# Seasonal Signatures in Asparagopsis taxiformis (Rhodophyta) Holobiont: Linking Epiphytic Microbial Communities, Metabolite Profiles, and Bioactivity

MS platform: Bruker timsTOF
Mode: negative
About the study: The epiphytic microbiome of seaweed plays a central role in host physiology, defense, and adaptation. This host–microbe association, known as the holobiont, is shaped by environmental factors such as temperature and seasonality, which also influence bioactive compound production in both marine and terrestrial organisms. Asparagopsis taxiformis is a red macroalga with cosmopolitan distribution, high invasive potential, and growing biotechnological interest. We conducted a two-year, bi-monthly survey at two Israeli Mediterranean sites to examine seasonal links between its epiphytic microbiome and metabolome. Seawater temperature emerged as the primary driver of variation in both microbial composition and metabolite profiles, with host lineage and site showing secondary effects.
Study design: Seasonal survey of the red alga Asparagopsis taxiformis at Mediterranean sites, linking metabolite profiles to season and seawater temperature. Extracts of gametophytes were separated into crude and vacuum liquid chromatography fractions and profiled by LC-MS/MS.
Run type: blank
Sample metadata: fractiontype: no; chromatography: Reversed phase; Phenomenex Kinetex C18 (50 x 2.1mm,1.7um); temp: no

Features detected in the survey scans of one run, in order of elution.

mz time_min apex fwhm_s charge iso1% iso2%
687.579 10.46 7.1e3 27 1 52 25
444.245 10.46 5.8e3 55 - - -
677.550 10.46 5.3e3 42 - - -
679.549 10.46 3.0e3 39 1 46 -
593.375 10.46 1.8e3 33 - - -
329.289 10.48 1.0e5 49 1 26 5
389.310 10.48 5.8e4 42 - - -
718.315 10.48 9.0e3 41 1 33 -
239.078 10.48 8.5e3 62 - - -
617.483 10.48 6.9e3 29 1 51 24
641.574 10.48 5.1e3 49 1 57 -
405.287 10.48 3.9e3 42 - - -
446.242 10.48 2.3e3 58 - - -
551.363 10.48 2.3e3 39 - - -
653.460 10.48 1.8e3 39 - - -
519.391 10.50 2.8e4 26 1 40 -
589.338 10.50 3.0e3 32 - - -
579.358 10.50 2.7e3 32 - - -
984.386 10.50 1.9e3 36 - - -
279.234 10.52 1.1e4 12 1 18 -
450.297 10.52 3.3e3 32 - - -
613.561 10.54 1.1e4 7 1 50 -
351.253 10.54 3.7e3 7 - - -
441.263 10.54 3.1e3 41 - - -
365.266 10.54 2.9e3 12 - - -
340.331 10.54 2.5e3 15 - - -
283.265 10.56 5.4e5 8 1 19 2
323.257 10.56 4.0e3 8 - - -
351.292 10.56 3.9e3 7 - - -
341.224 10.56 2.2e3 5 - - -
240.079 10.56 1.9e3 45 - - -
154.948 10.58 3.2e3 53 - - -
339.328 10.60 9.8e3 14 - - -
267.234 10.62 9.1e3 12 1 19 -
172.958 10.65 2.9e3 53 - - -
221.068 10.67 1.7e3 46 - - -
180.927 10.77 2.0e3 25 - - -
156.955 10.77 1.8e3 11 - - -
286.892 10.83 3.1e3 26 - - -
255.234 10.85 7.5e4 8 1 16 -
246.899 10.85 4.3e3 21 - - -
352.864 10.85 3.9e3 49 - - -
118.952 10.92 3.3e3 29 - - -
392.858 10.94 2.9e3 35 - - -
474.849 10.94 1.9e3 33 3 91 -
434.854 10.97 3.7e3 47 - - -
668.768 10.97 1.5e3 19 - - -
652.791 10.99 1.8e3 14 - - -
114.935 10.99 1.6e3 43 - - -
840.700 11.02 2.5e3 30 - - -
428.853 11.02 1.7e3 27 - - -
145.971 11.02 1.6e3 32 - - -
312.915 11.04 1.2e4 49 - - -
416.900 11.04 3.0e3 48 - - -
184.968 11.04 1.7e3 41 - - -
596.787 11.04 1.7e3 27 - - -
612.798 11.06 1.2e4 30 - - -
506.833 11.06 1.1e4 35 - - -
350.871 11.06 6.6e3 51 - - -
456.836 11.06 4.9e3 40 - - -
375.871 11.06 4.5e3 34 - - -
632.795 11.06 4.2e3 26 - - -
401.871 11.06 3.3e3 42 - - -
373.886 11.06 2.4e3 45 - - -
567.803 11.06 2.1e3 27 - - -
580.814 11.06 2.1e3 38 - - -
930.691 11.06 2.0e3 27 - - -
334.897 11.08 3.4e4 45 - - -
228.932 11.08 2.6e4 57 - - -
206.950 11.08 1.5e4 56 - - -
824.726 11.08 6.1e3 27 - - -
718.762 11.08 5.2e3 28 - - -
640.782 11.08 3.5e3 26 1 48 -
482.872 11.08 2.2e3 39 - - -
690.761 11.08 1.7e3 22 - - -
746.747 11.08 1.6e3 20 - - -
534.817 11.08 1.5e3 25 - - -
408.856 11.10 5.2e3 32 - - -
559.816 11.10 4.0e3 26 - - -
620.786 11.10 2.8e3 30 - - -
587.800 11.10 2.7e3 28 - - -
682.770 11.10 1.6e3 22 - - -
401.371 11.10 1.5e3 25 - - -
347.887 11.12 1.3e4 30 - - -
579.813 11.12 4.8e3 27 - - -
665.780 11.12 3.9e3 27 - - -
628.772 11.12 3.3e3 33 - - -
693.765 11.12 2.4e3 24 - - -
738.759 11.12 1.8e3 23 - - -
771.743 11.12 1.6e3 12 - - -
294.904 11.14 2.8e4 47 - - -
376.907 11.14 3.7e3 44 - - -
685.777 11.14 2.9e3 20 - - -
673.768 11.14 2.8e3 30 - - -
726.749 11.14 2.1e3 22 - - -
734.736 11.14 1.9e3 34 - - -
715.756 11.14 1.6e3 14 - - -
400.869 11.16 4.3e4 36 - - -
100.986 11.16 1.6e4 55 - - -
440.861 11.16 1.6e4 37 - - -
367.883 11.16 1.1e4 34 - - -
546.826 11.16 4.7e3 34 - - -
522.807 11.16 3.4e3 36 - - -
629.787 11.16 1.9e3 29 - - -
381.872 11.17 1.8e3 48 - - -
641.780 11.17 1.7e3 28 - - -
188.940 11.19 4.0e4 57 - - -
384.877 11.19 4.0e3 34 - - -
355.874 11.21 4.1e3 35 - - -
166.958 11.21 3.1e3 45 - - -
540.819 11.21 2.0e3 46 - - -
584.792 11.21 1.6e3 35 - - -
416.843 11.22 7.3e3 44 - - -
523.822 11.22 2.0e3 37 - - -
662.771 11.22 2.0e3 37 - - -
503.825 11.22 1.9e3 36 - - -
144.976 11.24 2.0e4 57 - - -
368.885 11.24 2.1e3 47 - - -
372.865 11.24 1.7e3 40 - - -
116.960 11.24 1.7e3 36 - - -
162.960 11.26 4.7e3 56 - - -
562.801 11.26 2.6e3 42 - - -
556.804 11.26 2.4e3 45 - - -
670.759 11.26 1.9e3 37 - - -
531.810 11.26 1.6e3 14 - - -
246.943 11.28 2.4e3 48 - - -
425.848 11.28 2.3e3 45 - - -
609.790 11.28 2.0e3 33 - - -
402.871 11.28 1.5e3 33 - - -
178.963 11.29 1.5e3 28 - - -
417.860 11.31 4.7e3 41 - - -
335.900 11.31 1.9e3 37 - - -
576.805 11.33 2.3e3 39 - - -
470.840 11.33 2.1e3 52 - - -
348.889 11.33 1.5e3 23 - - -
376.867 11.36 1.6e3 16 - - -
160.950 11.38 2.5e3 42 - - -
396.862 11.41 1.6e3 33 - - -
564.794 11.43 2.2e3 52 - - -
194.906 11.46 6.7e3 104 - - -
606.781 11.48 1.5e3 38 - - -
436.843 11.52 2.4e3 107 - - -
476.837 11.52 1.6e3 27 - - -
142.996 11.55 1.9e3 99 - - -
426.841 11.58 1.6e3 44 - - -
393.857 11.60 1.5e3 12 - - -
370.873 11.65 2.7e3 52 - - -
330.880 11.67 1.8e3 44 - - -
304.902 11.69 1.5e3 14 - - -
264.909 11.72 2.4e3 80 - - -
224.916 11.72 2.2e3 95 - - -
154.947 11.84 1.5e3 24 - - -
361.869 12.58 2.1e3 68 - - -
311.893 12.68 3.0e3 69 - - -
520.815 12.68 1.7e3 54 - - -
414.850 12.72 1.8e3 60 - - -
116.951 12.72 1.6e3 53 - - -
341.870 12.75 1.6e3 8 - - -
606.781 12.77 1.8e3 71 - - -
467.833 12.80 1.7e3 63 - - -
217.003 12.82 2.5e3 100 - - -
261.061 12.82 2.1e3 18 - - -
239.078 12.84 8.8e3 17 1 16 -
450.821 12.84 1.9e3 67 - - -
381.870 12.84 1.6e3 67 - - -
221.068 12.85 2.0e3 11 - - -
156.943 12.87 2.4e3 85 - - -
293.177 12.90 4.9e4 7 1 19 -
236.106 12.90 1.3e4 7 1 15 -
220.148 12.90 8.8e3 7 - - -
221.155 12.90 8.6e3 7 - - -
315.159 12.90 3.7e3 7 - - -
144.965 12.93 2.2e3 79 - - -
246.931 12.93 1.8e3 84 - - -
291.897 12.95 4.7e3 68 - - -
503.825 12.95 2.0e3 38 - - -
576.804 12.95 1.5e3 48 - - -
306.898 12.97 2.1e3 76 - - -
405.848 12.97 1.8e3 46 - - -
523.821 13.00 1.8e3 62 - - -
540.813 13.00 1.8e3 31 - - -
470.839 13.05 1.9e3 83 - - -
372.863 13.05 1.9e3 63 - - -
410.826 13.05 1.8e3 67 - - -
397.861 13.07 3.2e3 73 - - -
134.973 13.07 1.5e3 30 - - -
262.908 13.09 2.1e3 84 - - -
528.803 13.12 1.5e3 47 - - -
573.797 13.14 1.6e3 7 - - -
182.989 13.16 2.4e3 121 - - -
564.794 13.17 1.6e3 70 - - -
209.155 13.21 2.5e3 6 - - -
140.978 13.24 4.6e3 116 - - -
235.122 13.28 1.6e4 5 - - -
221.155 13.28 9.7e3 5 - - -
292.192 13.28 7.8e3 5 - - -
277.185 13.30 9.5e3 9 1 18 -
297.154 13.35 2.2e3 5 - - -
265.149 13.37 4.4e3 5 - - -
291.201 13.40 7.4e3 8 - - -
355.874 13.42 1.7e3 49 - - -
311.169 13.45 5.9e3 7 - - -
184.968 13.45 1.8e3 124 - - -
305.217 13.51 5.4e3 8 - - -
407.266 13.52 5.0e3 29 1 32 -
281.249 13.52 1.5e3 22 - - -
255.233 13.54 2.6e3 53 - - -
283.265 13.56 1.6e3 19 - - -
325.185 13.57 4.6e3 8 - - -
305.198 13.57 2.7e3 31 - - -
329.289 13.59 1.4e4 30 1 26 -
365.165 13.61 1.7e3 29 - - -
286.891 13.64 2.7e3 49 - - -
274.182 13.64 2.5e3 6 - - -
680.620 13.64 1.7e3 21 - - -
319.232 13.64 1.7e3 5 - - -
389.310 13.66 4.3e3 28 1 28 -
246.899 13.66 2.9e3 54 - - -
134.973 13.66 1.7e3 49 - - -
339.201 13.76 3.0e3 7 - - -
118.952 13.76 2.6e3 47 - - -
204.914 13.90 5.6e3 132 - - -
522.807 13.90 3.1e3 64 - - -
336.891 13.90 1.6e3 25 - - -
665.779 13.92 1.6e3 27 - - -
408.856 13.93 3.7e3 44 - - -
546.826 13.95 3.2e3 84 - - -
824.725 13.95 2.7e3 43 - - -
562.800 13.97 2.1e3 120 - - -
400.869 13.99 3.1e4 62 - - -
367.883 13.99 7.7e3 45 - - -
310.878 13.99 5.7e3 128 - - -
355.874 13.99 2.8e3 34 - - -
559.816 13.99 2.2e3 38 - - -
640.781 13.99 2.0e3 41 - - -
440.861 14.00 1.3e4 55 - - -
506.833 14.00 8.2e3 96 - - -
612.798 14.00 6.9e3 43 - - -
576.804 14.00 3.0e3 44 - - -
114.934 14.00 1.5e3 8 - - -
456.835 14.02 4.7e3 109 - - -
628.772 14.02 2.2e3 91 - - -
620.784 14.02 1.8e3 35 - - -
405.848 14.02 1.8e3 56 - - -
334.897 14.04 2.9e4 134 - - -
122.968 14.04 1.3e4 148 - - -
662.770 14.04 2.2e3 37 - - -
294.904 14.05 2.4e4 140 1 5 -
416.843 14.05 7.3e3 101 - - -
392.858 14.05 2.3e3 89 - - -
347.887 14.07 8.1e3 40 - - -
244.906 14.07 4.9e3 117 - - -
384.877 14.07 2.8e3 56 - - -
401.871 14.07 2.7e3 52 - - -
584.791 14.07 1.9e3 49 - - -
587.799 14.07 1.8e3 30 - - -
637.775 14.07 1.7e3 26 - - -
458.829 14.09 3.0e3 137 - - -
579.812 14.09 2.5e3 32 - - -
417.858 14.11 4.8e3 52 - - -
375.870 14.11 3.3e3 46 - - -
629.786 14.11 2.0e3 43 - - -
381.871 14.11 1.9e3 58 - - -
470.839 14.12 2.6e3 52 - - -
523.821 14.12 2.5e3 57 - - -
632.795 14.12 2.2e3 37 - - -
503.825 14.12 2.2e3 49 - - -
160.950 14.16 2.1e3 59 - - -
531.809 14.16 1.9e3 42 - - -
291.896 14.17 4.3e3 56 - - -
450.842 14.17 3.7e3 49 - - -
246.943 14.17 2.2e3 140 - - -
718.761 14.19 2.4e3 46 - - -
606.781 14.19 1.9e3 79 - - -
478.827 14.19 1.9e3 50 - - -
573.797 14.19 1.5e3 27 - - -
397.861 14.21 4.1e3 52 - - -
609.790 14.21 2.4e3 45 - - -
564.794 14.21 2.3e3 60 - - -
556.805 14.23 3.1e3 44 - - -
416.900 14.23 2.9e3 40 - - -
368.885 14.23 1.7e3 41 - - -
670.758 14.23 1.7e3 47 - - -
482.871 14.23 1.5e3 24 - - -
373.885 14.24 1.5e3 40 - - -
344.879 14.26 4.4e3 59 - - -
540.815 14.26 1.8e3 91 - - -
311.893 14.29 3.5e3 55 - - -
467.833 14.29 1.6e3 58 - - -
246.931 14.33 1.5e3 30 - - -
425.846 14.36 3.2e3 50 - - -
372.863 14.43 2.1e3 64 - - -
520.816 14.43 1.7e3 55 - - -
361.869 14.45 1.8e3 58 - - -
134.973 14.47 1.6e3 10 - - -
393.856 14.53 1.9e3 21 - - -
426.841 14.55 1.7e3 45 - - -
414.850 14.57 1.9e3 53 - - -
446.838 14.79 1.5e3 32 - - -
